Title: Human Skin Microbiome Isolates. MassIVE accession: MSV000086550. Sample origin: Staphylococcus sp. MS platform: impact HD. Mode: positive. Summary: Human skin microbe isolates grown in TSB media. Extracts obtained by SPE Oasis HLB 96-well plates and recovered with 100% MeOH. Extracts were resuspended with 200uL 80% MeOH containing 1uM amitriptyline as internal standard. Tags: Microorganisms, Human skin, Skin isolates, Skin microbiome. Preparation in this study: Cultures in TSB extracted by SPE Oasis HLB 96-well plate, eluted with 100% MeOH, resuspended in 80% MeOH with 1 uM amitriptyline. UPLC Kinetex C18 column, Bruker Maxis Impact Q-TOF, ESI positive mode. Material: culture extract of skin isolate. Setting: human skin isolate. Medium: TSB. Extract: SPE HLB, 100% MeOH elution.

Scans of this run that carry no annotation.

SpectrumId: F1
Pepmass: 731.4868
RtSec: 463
m_z: [194.983, 537.487, 648.554, 731.481, 538.484, 649.559, 728.003, 475.235, 269.236, 80.915, 226.930, 560.479, 729.603, 255.226]
intensity: [999, 187, 154, 137, 136, 94, 42, 41, 36, 34, 32, 30, 30, 29]

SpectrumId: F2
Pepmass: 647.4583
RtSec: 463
m_z: [647.461, 347.169, 441.287, 147.093, 442.291, 291.101, 645.478, 591.397, 403.228, 189.142, 348.176, 148.096, 443.294, 437.184]
intensity: [999, 271, 250, 98, 93, 81, 61, 55, 52, 36, 36, 32, 30, 26]

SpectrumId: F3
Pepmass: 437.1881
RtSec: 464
m_z: [437.187, 435.210]
intensity: [999, 110]

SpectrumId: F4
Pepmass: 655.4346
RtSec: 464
m_z: [460.290, 655.434, 461.293, 445.270, 446.275, 443.289, 462.286, 119.058, 90.946, 255.121, 447.271, 653.289, 478.299, 184.869]
intensity: [999, 979, 323, 285, 54, 31, 28, 27, 27, 26, 26, 25, 23, 22]

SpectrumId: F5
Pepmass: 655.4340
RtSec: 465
m_z: [655.434, 460.291, 461.294, 445.266, 446.270, 462.304, 417.235, 443.292, 228.133, 653.502, 175.014, 463.280, 486.297, 478.311]
intensity: [999, 886, 357, 200, 50, 48, 29, 27, 23, 22, 21, 20, 17, 17]

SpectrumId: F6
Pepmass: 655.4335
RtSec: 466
m_z: [460.290, 655.434, 445.265, 461.292, 446.273, 462.300, 417.229, 255.124, 237.095, 443.292, 478.302, 273.141, 439.200, 132.962]
intensity: [999, 936, 331, 327, 70, 67, 43, 42, 35, 34, 32, 31, 22, 21]

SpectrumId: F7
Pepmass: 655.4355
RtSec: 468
m_z: [655.435, 460.290, 461.293, 445.264, 446.268, 283.250, 478.301, 462.298, 653.368, 158.939, 418.240, 417.234, 140.042, 447.266]
intensity: [999, 921, 288, 283, 66, 47, 36, 33, 25, 24, 24, 22, 21, 21]

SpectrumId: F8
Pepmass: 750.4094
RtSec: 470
m_z: [709.383, 711.383, 710.387, 712.385, 713.387, 750.415, 693.355, 198.954, 695.355]
intensity: [999, 519, 455, 197, 41, 20, 18, 15, 11]

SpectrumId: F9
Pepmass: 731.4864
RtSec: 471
m_z: [194.983, 731.486, 537.484, 538.486, 196.972, 560.476, 687.441, 283.247, 195.988, 233.105, 269.237, 297.263, 226.933]
intensity: [999, 199, 143, 81, 61, 46, 45, 40, 37, 35, 32, 30, 29]

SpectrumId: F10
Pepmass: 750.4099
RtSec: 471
m_z: [709.383, 711.383, 710.386, 712.385, 713.386, 693.350, 198.956, 750.407, 694.351]
intensity: [999, 526, 498, 215, 37, 22, 15, 12, 10]

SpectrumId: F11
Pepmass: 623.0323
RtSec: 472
m_z: [540.004, 623.032, 477.986, 558.014, 475.988, 393.964, 455.982, 415.965, 413.969, 331.945, 541.008, 351.950, 457.980, 289.931]
intensity: [999, 928, 402, 333, 266, 240, 217, 155, 133, 119, 99, 85, 68, 60]

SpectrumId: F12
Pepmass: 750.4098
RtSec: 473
m_z: [709.382, 711.383, 710.387, 712.386, 713.387, 693.350, 198.955, 750.409, 695.354, 694.361]
intensity: [999, 532, 495, 208, 34, 27, 17, 17, 11, 10]
